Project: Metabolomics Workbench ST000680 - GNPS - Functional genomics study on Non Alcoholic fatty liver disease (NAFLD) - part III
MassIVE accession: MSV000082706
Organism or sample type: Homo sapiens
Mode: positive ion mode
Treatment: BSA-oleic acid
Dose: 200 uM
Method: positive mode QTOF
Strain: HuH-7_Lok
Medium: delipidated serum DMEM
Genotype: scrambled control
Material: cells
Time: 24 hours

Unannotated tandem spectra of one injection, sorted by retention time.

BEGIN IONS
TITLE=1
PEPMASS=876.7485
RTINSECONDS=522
876.7432 100
577.5162 17
603.5318 7
575.5049 2
841.6949 2
59.0627 1
833.5992 1
605.4967 1
549.4922 1
735.6046 1
END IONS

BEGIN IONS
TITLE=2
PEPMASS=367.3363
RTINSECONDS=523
88.1131 100
367.3337 45
89.1167 36
322.3117 7
159.1151 3
280.0947 2
173.1278 2
109.0987 1
117.0717 1
145.0973 1
END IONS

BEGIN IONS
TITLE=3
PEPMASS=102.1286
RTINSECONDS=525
102.1286 100
60.0473 75
60.0838 30
58.0673 6
74.0974 3
84.0820 2
61.0688 2
57.0748 1
72.0849 1
59.8985 1
END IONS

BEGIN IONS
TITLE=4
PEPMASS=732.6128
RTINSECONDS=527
409.3308 100
184.0727 49
627.5337 32
715.5916 19
433.3286 15
387.3619 9
463.3799 9
407.3172 8
545.4519 7
435.3432 7
END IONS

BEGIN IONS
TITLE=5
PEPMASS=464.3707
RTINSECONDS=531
464.3683 100
74.0992 64
447.1256 36
431.0813 22
343.0221 9
447.4047 7
429.0952 7
207.0317 6
88.1102 6
149.0238 3
END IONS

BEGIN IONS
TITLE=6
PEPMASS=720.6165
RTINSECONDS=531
720.6150 100
423.3470 14
685.6057 11
421.3308 9
703.5978 8
601.5162 7
605.5464 6
579.5309 4
409.3287 3
451.3805 3
END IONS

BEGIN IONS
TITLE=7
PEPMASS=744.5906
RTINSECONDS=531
727.6179 100
709.6078 93
197.0790 66
727.5627 52
603.5320 35
339.2882 34
445.3641 21
371.3317 10
709.5414 7
629.5516 6
END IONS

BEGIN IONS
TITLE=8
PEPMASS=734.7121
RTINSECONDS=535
734.7086 100
184.0728 12
463.3757 12
547.4705 10
633.6378 9
59.0627 7
491.4115 5
437.3612 4
658.6418 3
573.4886 3
END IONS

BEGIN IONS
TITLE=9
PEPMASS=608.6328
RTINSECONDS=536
608.6314 100
590.6193 27
268.2990 18
340.3582 7
240.2700 3
286.3118 2
368.3857 2
606.6827 1
591.6018 1
591.3672 1
END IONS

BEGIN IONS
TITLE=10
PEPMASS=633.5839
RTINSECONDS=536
264.2682 100
265.2715 77
615.6246 47
282.2787 16
603.6177 13
283.2816 12
252.2665 10
253.2711 6
631.6189 4
369.3925 3
END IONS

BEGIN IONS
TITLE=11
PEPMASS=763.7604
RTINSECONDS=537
763.7526 100
184.0734 21
59.0627 17
88.1131 15
658.6486 15
578.5175 11
703.5399 7
676.6525 5
575.4998 5
676.6901 4
END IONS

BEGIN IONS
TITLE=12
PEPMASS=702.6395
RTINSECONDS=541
702.6478 100
385.3462 24
367.3365 21
684.6639 18
403.3555 5
290.2820 3
649.5906 3
685.6046 2
666.6632 2
667.5983 2
END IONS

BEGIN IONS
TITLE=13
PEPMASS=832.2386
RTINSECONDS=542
832.2365 100
355.0695 21
281.0510 7
221.0838 4
429.0883 3
341.0163 3
503.1053 3
573.4839 3
415.0402 3
815.6694 3
END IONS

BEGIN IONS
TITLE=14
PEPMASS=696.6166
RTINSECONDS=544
696.6114 100
577.5168 20
678.6724 20
397.3301 20
423.3502 19
661.6016 14
591.5288 8
409.3315 6
425.3629 4
367.3297 3
END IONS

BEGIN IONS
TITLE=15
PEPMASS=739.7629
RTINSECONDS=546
739.7606 100
88.1130 24
652.6536 19
59.0615 8
704.5924 6
722.6985 5
666.6882 4
457.3301 3
737.2645 3
383.3270 3
END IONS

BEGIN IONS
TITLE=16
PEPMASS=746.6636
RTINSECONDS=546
746.6586 100
711.6258 99
729.6360 42
339.2880 13
447.3831 12
728.6898 11
605.5494 7
367.3263 6
184.0740 5
449.4005 5
END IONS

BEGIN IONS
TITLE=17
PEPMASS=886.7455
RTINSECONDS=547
886.7397 100
851.7094 51
603.5298 23
575.5012 15
587.4619 12
869.7143 11
601.5176 11
589.4770 10
563.4634 9
615.4911 7
END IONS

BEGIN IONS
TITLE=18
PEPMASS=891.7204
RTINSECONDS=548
891.7267 100
856.7445 47
602.5186 14
574.4887 12
576.5054 10
573.4855 7
601.5153 6
575.4996 6
838.7342 4
874.7543 3
END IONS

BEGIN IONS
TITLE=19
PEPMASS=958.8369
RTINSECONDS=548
900.7357 100
663.4460 61
603.5333 40
923.7466 21
680.4803 21
88.1122 18
941.7700 16
641.5079 15
905.7526 14
923.7809 10
END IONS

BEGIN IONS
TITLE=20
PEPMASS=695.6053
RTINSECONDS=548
695.6073 100
660.5959 47
580.5353 45
369.3530 9
395.3584 5
59.0631 4
372.3390 4
677.6845 3
339.2924 3
426.4015 3
END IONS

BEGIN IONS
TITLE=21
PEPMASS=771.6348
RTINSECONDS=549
771.6324 100
630.5509 18
59.0633 4
686.6627 1
629.5527 1
754.6432 1
736.6477 1
689.6525 1
341.2998 1
313.2624 1
END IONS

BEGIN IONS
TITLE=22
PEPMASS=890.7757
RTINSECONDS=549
855.7382 100
890.7713 62
601.5173 39
573.4860 38
575.5018 33
603.5289 10
873.7479 9
837.7296 9
577.5096 3
605.5366 3
END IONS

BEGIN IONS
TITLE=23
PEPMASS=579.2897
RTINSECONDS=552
301.1417 100
579.2941 17
END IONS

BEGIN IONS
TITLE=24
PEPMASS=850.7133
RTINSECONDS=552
575.5024 100
577.5062 56
551.4551 39
579.4756 38
815.7053 35
603.5292 34
549.4847 34
563.4978 20
833.7019 19
589.5166 14
END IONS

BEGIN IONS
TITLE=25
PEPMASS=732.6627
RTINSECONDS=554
732.6559 100
184.0729 43
715.6370 5
714.7122 3
715.5995 3
369.3497 2
149.1305 2
383.3370 1
367.3351 1
189.1660 1
END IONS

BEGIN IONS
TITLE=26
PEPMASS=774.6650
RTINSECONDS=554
774.6599 100
520.5070 22
756.7192 15
184.0728 8
477.3909 6
503.4109 6
538.5164 6
423.3667 4
492.4755 4
757.6304 4
END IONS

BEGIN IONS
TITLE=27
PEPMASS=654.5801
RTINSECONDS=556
654.5803 100
383.3304 79
365.3175 44
619.5970 24
637.5541 24
369.3511 17
339.2890 12
637.3038 11
636.6501 9
637.6153 9
END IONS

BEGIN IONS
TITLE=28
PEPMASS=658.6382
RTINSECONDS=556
640.6259 100
360.3498 15
658.6421 14
END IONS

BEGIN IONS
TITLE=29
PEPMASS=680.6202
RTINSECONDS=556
680.6175 100
663.4504 19
662.6680 17
607.3872 6
551.3265 4
495.2638 4
383.3291 2
293.3027 2
644.6557 2
292.3009 1
END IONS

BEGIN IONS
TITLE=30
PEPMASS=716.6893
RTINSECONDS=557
575.5051 100
59.0641 92
699.5786 76
601.5214 45
367.3351 38
383.3276 21
384.3330 20
699.6051 18
698.5855 18
399.3353 9
END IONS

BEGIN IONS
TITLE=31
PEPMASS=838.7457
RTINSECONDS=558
577.5154 100
838.7404 60
549.4848 39
551.4984 18
547.4684 11
521.4526 11
821.7168 10
313.2724 7
339.2882 6
803.7055 6
END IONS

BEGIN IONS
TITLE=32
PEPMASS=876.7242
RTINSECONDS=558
577.4855 100
575.4990 53
605.5103 46
603.5286 41
841.7201 37
601.5151 34
859.7232 18
589.5154 16
591.5045 14
576.4971 13
END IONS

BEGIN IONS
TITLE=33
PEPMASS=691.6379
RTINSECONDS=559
413.2649 100
301.1390 32
383.3321 7
409.3834 6
385.3364 2
353.3107 2
384.3267 1
123.1170 1
368.3344 1
273.2574 1
END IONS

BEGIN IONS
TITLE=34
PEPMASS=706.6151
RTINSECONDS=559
367.3349 100
383.3312 92
706.6149 86
688.6901 38
688.6491 18
689.5764 16
184.0721 10
365.3181 10
688.6079 9
424.3853 5
END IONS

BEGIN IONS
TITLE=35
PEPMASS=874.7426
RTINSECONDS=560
874.7496 100
575.4856 23
857.7332 18
603.5270 12
577.5148 12
601.4961 6
839.7120 3
589.4948 3
604.5370 2
574.4871 2
END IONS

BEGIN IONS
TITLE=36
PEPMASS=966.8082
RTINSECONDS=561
966.7985 100
931.7662 40
603.5368 10
649.5194 5
949.7642 4
605.5295 3
948.8029 3
677.5511 3
651.5269 2
604.5248 2
END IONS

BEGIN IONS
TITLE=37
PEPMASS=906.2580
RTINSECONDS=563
906.2546 100
429.0856 17
870.7562 12
603.5334 11
355.0689 9
589.5117 6
871.7498 6
606.5257 4
281.0475 4
341.0154 3
END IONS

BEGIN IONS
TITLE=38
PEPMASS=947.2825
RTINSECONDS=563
947.2833 100
601.5078 5
59.0639 4
603.5460 3
887.6656 3
604.5450 2
883.7739 2
617.5534 2
603.5207 1
88.1144 1
END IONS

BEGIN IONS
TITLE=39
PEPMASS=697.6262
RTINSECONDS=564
697.6271 100
662.6125 64
426.3963 18
425.3962 16
312.2601 9
661.6260 5
59.0644 5
680.6172 4
398.3742 3
367.3393 2
END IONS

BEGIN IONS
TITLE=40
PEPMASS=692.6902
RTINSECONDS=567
674.6761 100
692.6883 24
414.2677 24
292.3000 14
413.2634 12
278.2813 10
656.6648 9
367.3353 7
577.5142 6
301.1361 6
END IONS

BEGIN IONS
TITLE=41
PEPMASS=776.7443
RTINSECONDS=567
776.7386 100
522.5225 44
505.4213 41
758.7299 27
479.4076 22
533.4527 20
507.4387 15
477.3914 15
540.5318 14
519.4409 13
END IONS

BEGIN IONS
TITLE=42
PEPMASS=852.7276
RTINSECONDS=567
852.7365 100
577.5176 95
579.4692 31
553.4430 23
835.7054 14
563.5041 11
591.5346 6
551.5013 6
565.5084 6
535.4742 3
END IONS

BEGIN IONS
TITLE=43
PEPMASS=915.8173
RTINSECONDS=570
898.7541 100
616.5002 76
880.7455 65
592.4992 57
604.5362 41
615.4973 36
591.4963 32
628.5371 22
603.5316 22
578.5223 11
END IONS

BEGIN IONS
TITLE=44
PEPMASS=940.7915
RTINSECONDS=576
940.7869 100
603.5305 26
641.5112 20
923.7645 18
905.7498 15
617.5103 12
627.5378 5
601.5161 5
623.5021 3
615.4957 2
END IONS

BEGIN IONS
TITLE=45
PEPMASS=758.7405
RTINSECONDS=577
758.7368 100
740.7243 86
184.0724 58
374.3757 23
264.2691 13
502.5008 10
722.7162 7
741.6194 4
392.3822 3
END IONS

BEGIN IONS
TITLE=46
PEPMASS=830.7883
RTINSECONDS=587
559.4708 100
533.4542 89
573.4862 43
545.4520 41
547.4672 40
561.4852 38
587.5018 36
813.6970 33
575.5004 31
531.4380 27
END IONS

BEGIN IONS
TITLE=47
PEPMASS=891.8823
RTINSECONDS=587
891.8781 100
604.5375 15
592.4985 13
88.1134 12
578.5175 11
804.7687 9
874.7480 8
603.5280 7
591.4979 7
577.5142 6
END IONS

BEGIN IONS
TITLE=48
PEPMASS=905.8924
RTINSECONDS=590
905.8870 100
823.6757 79
604.5377 37
606.5237 29
603.5273 23
605.5499 20
888.7726 16
560.4769 14
605.5185 13
102.1287 10
END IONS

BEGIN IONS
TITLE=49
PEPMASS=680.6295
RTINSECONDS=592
663.4507 100
607.3837 36
680.6295 23
551.3311 20
495.2641 20
409.3845 6
439.2023 4
327.3064 2
383.1415 2
257.2269 1
END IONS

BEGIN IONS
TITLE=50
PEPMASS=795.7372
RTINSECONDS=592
523.4611 100
524.4642 80
522.4562 71
550.4827 48
521.4496 38
549.4770 37
552.4957 31
495.4313 31
551.4924 28
578.5104 26
END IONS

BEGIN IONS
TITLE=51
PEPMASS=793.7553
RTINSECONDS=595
550.4887 100
522.4573 98
521.4548 61
549.4854 50
520.4432 48
548.4740 47
494.4274 34
578.5202 30
519.4395 27
547.4709 21
END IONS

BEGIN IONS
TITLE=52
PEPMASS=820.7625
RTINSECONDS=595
549.4760 100
548.4733 95
577.5080 47
547.4694 47
521.4485 41
576.5049 37
522.4580 34
523.4617 33
520.4427 32
575.4957 30
END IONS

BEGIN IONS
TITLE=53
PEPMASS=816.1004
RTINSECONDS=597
547.4722 100
549.4906 29
184.0721 28
545.4536 24
519.4486 18
573.4873 17
799.6636 16
575.4988 16
543.4262 14
543.4544 14
END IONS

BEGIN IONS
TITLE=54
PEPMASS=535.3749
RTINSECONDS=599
535.3760 100
197.0809 18
517.3622 4
299.2529 4
503.3465 2
167.0792 2
533.6627 2
121.0998 2
263.1300 2
237.1040 2
END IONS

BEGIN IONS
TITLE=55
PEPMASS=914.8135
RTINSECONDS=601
914.8055 100
603.5317 31
88.1135 27
897.7482 9
601.5161 5
615.4922 4
339.2887 3
627.5327 3
575.4947 2
879.7421 2
END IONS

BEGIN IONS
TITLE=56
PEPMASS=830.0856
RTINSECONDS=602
521.4479 100
546.4685 88
563.5112 84
561.4971 79
812.7762 71
575.4953 70
533.4468 58
533.4846 58
573.4638 50
547.4859 49
END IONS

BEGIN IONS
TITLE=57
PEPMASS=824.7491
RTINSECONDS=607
824.7474 100
551.4877 23
552.4947 21
550.4819 15
553.4966 15
524.4619 10
523.4603 8
549.4750 7
578.5145 6
579.5146 6
END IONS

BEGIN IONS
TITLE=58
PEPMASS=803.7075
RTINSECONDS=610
803.7148 100
549.4875 87
521.4531 21
547.4722 20
577.5308 10
577.5024 8
523.4731 6
532.4735 4
785.7070 4
473.4485 4
END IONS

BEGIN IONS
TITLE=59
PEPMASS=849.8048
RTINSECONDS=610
577.5082 100
578.5112 89
576.5037 68
549.4787 64
550.4830 62
551.4933 38
548.4749 36
575.4969 31
552.4960 28
832.7349 20
END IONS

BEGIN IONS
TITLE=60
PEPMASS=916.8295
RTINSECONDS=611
916.8255 100
88.1136 40
603.5331 25
899.7586 7
605.5435 5
617.5057 5
577.5167 2
616.5029 1
604.5388 1
881.7509 1
END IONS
